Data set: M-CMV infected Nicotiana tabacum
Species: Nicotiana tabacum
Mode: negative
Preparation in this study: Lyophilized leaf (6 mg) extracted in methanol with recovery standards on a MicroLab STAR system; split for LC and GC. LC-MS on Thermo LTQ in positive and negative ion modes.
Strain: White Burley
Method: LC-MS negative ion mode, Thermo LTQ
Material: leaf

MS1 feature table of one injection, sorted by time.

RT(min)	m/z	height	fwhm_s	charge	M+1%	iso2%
5.64	424.6	1.8e3	13	-	-	-
5.64	482.8	1.4e3	7	-	-	-
5.64	547.4	1.3e3	10	-	-	-
5.64	232.2	1.1e3	5	-	-	-
5.64	895.4	1.0e3	3	-	-	-
5.64	263.3	5.9e3	3	-	-	-
5.64	341.5	4.7e3	3	-	-	-
5.64	350.0	4.3e3	2	-	-	-
5.64	749.6	4.3e3	3	1	46	-
5.64	270.4	4.1e3	2	-	-	-
5.64	443.4	4.0e3	4	-	-	-
5.64	740.7	3.7e3	4	-	-	-
5.64	520.6	2.4e3	8	-	-	-
5.64	706.8	1.5e3	4	1	72	-
5.64	197.2	1.4e3	10	-	-	-
5.64	139.0	1.4e3	8	-	-	-
5.64	625.5	1.3e3	5	-	-	-
5.64	705.7	1.0e3	3	-	-	-
5.65	860.5	5.0e3	5	-	-	-
5.65	396.7	4.9e3	5	-	-	-
5.65	848.2	4.7e3	10	-	-	-
5.65	856.2	2.8e3	5	-	-	-
5.65	694.6	2.2e3	7	-	-	-
5.65	457.5	1.9e3	8	-	-	-
5.65	954.5	1.7e3	8	-	-	-
5.65	904.8	1.4e3	3	-	-	-
5.65	806.8	1.4e3	4	-	-	-
5.66	476.6	5.6e3	2	1	51	-
5.66	535.5	2.7e3	3	-	-	-
5.66	471.5	2.7e3	4	-	-	-
5.66	501.5	2.0e3	10	-	-	-
5.66	493.5	1.3e3	6	-	-	-
5.66	363.4	1.0e3	3	-	-	-
5.67	507.2	5.2e3	4	-	-	-
5.67	657.1	4.1e3	8	-	-	-
5.67	408.0	3.1e3	3	-	-	-
5.67	890.3	2.8e3	11	-	-	-
5.67	328.5	2.6e3	4	-	-	-
5.67	291.4	2.5e3	3	-	-	-
5.67	728.6	1.2e3	3	-	-	-
5.67	224.2	1.1e3	5	-	-	-
5.67	923.9	4.4e3	3	1	53	-
5.67	681.7	3.1e3	17	-	-	-
5.67	953.5	2.0e3	4	-	-	-
5.67	825.7	1.1e3	4	-	-	-
5.68	720.7	5.3e3	7	-	-	-
5.68	690.6	3.4e3	2	-	-	-
5.68	723.6	3.3e3	3	1	60	-
5.68	858.5	2.9e3	3	-	-	-
5.68	925.5	2.7e3	9	-	-	-
5.69	862.1	4.6e3	6	-	-	-
5.69	355.0	4.5e3	8	-	-	-
5.69	817.9	3.4e3	3	-	-	-
5.69	676.9	3.2e3	3	-	-	-
5.69	465.8	2.8e3	2	-	-	-
5.69	695.5	2.6e3	4	1	61	-
5.69	553.5	2.4e3	5	-	-	-
5.69	730.8	2.3e3	5	-	-	-
5.69	432.5	2.0e3	4	-	-	-
5.69	307.5	1.9e3	5	-	-	-
5.69	391.6	1.8e3	3	-	-	-
5.69	292.4	1.4e3	4	-	-	-
5.69	467.6	1.2e3	4	-	-	-
5.69	524.5	1.1e3	3	-	-	-
5.69	567.7	8.9e2	3	-	-	-
5.70	816.1	4.6e3	3	-	-	-
5.70	505.6	4.0e3	5	-	-	-
5.70	635.8	3.9e3	10	-	-	-
5.70	323.3	3.5e3	5	-	-	-
5.70	619.8	3.3e3	7	-	-	-
5.70	463.4	2.0e3	4	-	-	-
5.70	658.0	1.9e3	5	-	-	-
5.70	811.6	1.1e3	4	-	-	-
5.70	755.8	1.0e3	2	-	-	-
5.71	847.4	5.1e3	3	-	-	-
5.71	407.7	4.2e3	3	-	-	-
5.71	819.1	3.1e3	3	-	-	-
5.71	944.7	2.4e3	15	-	-	-
5.71	563.7	2.3e3	7	-	-	-
5.71	343.6	2.3e3	4	-	-	-
5.71	925.9	2.3e3	4	-	-	-
5.71	812.9	2.1e3	4	-	-	-
5.71	120.1	2.0e3	18	-	-	-
5.71	849.6	2.0e3	10	-	-	-
5.71	641.6	1.9e3	4	-	-	-
5.71	652.7	1.6e3	4	-	-	-
5.72	816.8	5.0e3	6	-	-	-
5.72	464.8	4.8e3	2	-	-	-
5.72	656.6	4.6e3	5	1	53	-
5.72	924.4	3.8e3	8	-	-	-
5.72	328.9	3.4e3	6	-	-	-
5.72	747.7	3.1e3	8	-	-	-
5.72	680.9	3.0e3	5	1	67	-
5.72	667.0	2.4e3	5	-	-	-
5.72	670.7	2.2e3	5	-	-	-
5.72	731.1	2.2e3	3	-	-	-
5.72	863.5	2.1e3	2	-	-	-
5.72	693.4	2.1e3	5	-	-	-
5.72	701.0	1.6e3	4	-	-	-
5.72	901.4	1.5e3	6	-	-	-
5.72	891.7	1.1e3	2	-	-	-
5.72	613.2	9.1e2	6	-	-	-
5.72	665.0	5.8e3	12	1	51	-
5.72	857.0	3.6e3	3	1	80	-
5.72	512.8	3.0e3	3	-	-	-
5.72	111.1	2.1e3	5	-	-	-
5.72	371.3	1.8e3	7	-	-	-
5.72	692.6	1.6e3	6	-	-	-
5.72	209.2	1.5e3	7	-	-	-
5.72	854.4	1.5e3	6	-	-	-
5.73	511.5	3.9e3	3	-	-	-
5.73	264.3	2.6e3	4	-	-	-
5.73	690.3	2.5e3	5	-	-	-
5.73	877.8	2.4e3	10	-	-	-
5.73	597.6	2.1e3	3	-	-	-
5.73	845.2	1.9e3	3	-	-	-
5.73	675.8	1.9e3	7	-	-	-
5.73	739.8	1.6e3	5	-	-	-
5.73	893.1	1.4e3	7	-	-	-
5.73	813.5	1.4e3	3	-	-	-
5.73	207.2	9.3e2	4	-	-	-
5.73	210.2	8.1e2	6	-	-	-
5.74	711.6	5.2e3	2	-	-	-
5.74	515.4	3.5e3	4	-	-	-
5.74	855.6	2.8e3	5	-	-	-
5.74	755.0	1.7e3	9	-	-	-
5.74	132.1	1.6e3	6	-	-	-
5.74	978.7	1.4e3	7	-	-	-
5.74	598.7	1.3e3	5	-	-	-
5.74	893.6	1.3e3	4	-	-	-
5.74	609.5	1.1e3	4	-	-	-
5.75	409.4	3.8e3	3	-	-	-
5.75	673.8	3.6e3	7	-	-	-
5.75	732.8	3.3e3	7	-	-	-
5.75	308.5	3.2e3	4	-	-	-
5.75	654.6	2.8e3	4	-	-	-
5.75	655.6	2.8e3	10	-	-	-
5.75	682.7	2.8e3	5	-	-	-
5.75	118.2	1.9e3	5	-	-	-
5.75	785.0	1.7e3	3	-	-	-
5.75	497.5	1.6e3	6	-	-	-
5.75	685.4	1.5e3	3	-	-	-
5.75	955.3	1.3e3	3	-	-	-
5.75	342.5	1.2e3	3	-	-	-
5.75	546.6	9.3e2	5	-	-	-
5.75	329.2	6.0e3	14	-	-	-
5.75	709.6	5.5e3	12	-	-	-
5.75	871.2	5.1e3	15	-	-	-
5.75	233.3	4.2e3	3	-	-	-
5.75	389.2	3.6e3	13	-	-	-
5.75	591.5	3.4e3	4	-	-	-
5.75	666.5	3.3e3	3	-	-	-
5.75	721.8	3.1e3	7	-	-	-
5.75	683.5	2.9e3	7	-	-	-
5.75	434.5	2.5e3	9	-	-	-
5.75	903.4	2.3e3	3	-	-	-
5.75	692.3	2.2e3	4	-	-	-
5.75	265.3	2.1e3	5	-	-	-
5.75	478.5	2.1e3	8	-	-	-
5.75	729.6	2.0e3	6	-	-	-
5.75	479.5	1.9e3	8	-	-	-
5.75	753.8	1.9e3	4	-	-	-
5.75	211.2	1.8e3	14	-	-	-
5.75	671.6	1.8e3	8	-	-	-
5.75	554.6	1.8e3	6	-	-	-
5.75	608.8	1.6e3	2	-	-	-
5.75	139.1	1.6e3	11	-	-	-
5.75	797.6	1.4e3	8	-	-	-
5.75	412.6	1.3e3	4	-	-	-
5.75	807.4	1.3e3	6	-	-	-
5.75	244.2	1.2e3	3	-	-	-
5.75	961.6	1.0e3	3	-	-	-
5.76	525.6	5.2e3	2	1	29	-
5.76	464.5	5.1e3	3	1	47	-
5.76	781.7	2.4e3	6	-	-	-
5.76	508.8	1.5e3	6	-	-	-
5.76	421.6	1.1e3	3	-	-	-
5.76	335.5	9.6e2	3	-	-	-
5.77	737.7	3.1e3	6	-	-	-
5.77	890.5	2.5e3	4	1	69	-
5.77	823.7	2.2e3	4	-	-	-
5.77	466.5	1.9e3	4	-	-	-
5.77	156.2	1.6e3	5	-	-	-
5.77	933.9	1.5e3	5	-	-	-
5.77	97.9	1.2e3	6	-	-	-
5.77	440.5	1.2e3	3	-	-	-
5.77	725.7	1.1e3	3	-	-	-
5.77	232.3	1.1e3	5	-	-	-
5.77	209.2	1.0e3	4	-	-	-
5.78	665.6	6.1e3	2	-	-	-
5.78	859.4	5.8e3	21	-	-	-
5.78	703.9	3.3e3	3	-	-	-
5.78	596.5	3.1e3	4	-	-	-
5.78	722.7	2.9e3	5	1	67	-
5.78	416.4	2.6e3	5	-	-	-
5.78	701.4	2.5e3	4	-	-	-
5.78	352.5	2.4e3	5	-	-	-
5.78	170.2	1.8e3	3	-	-	-
5.78	690.9	1.6e3	4	-	-	-
5.78	762.8	5.6e3	16	-	-	-
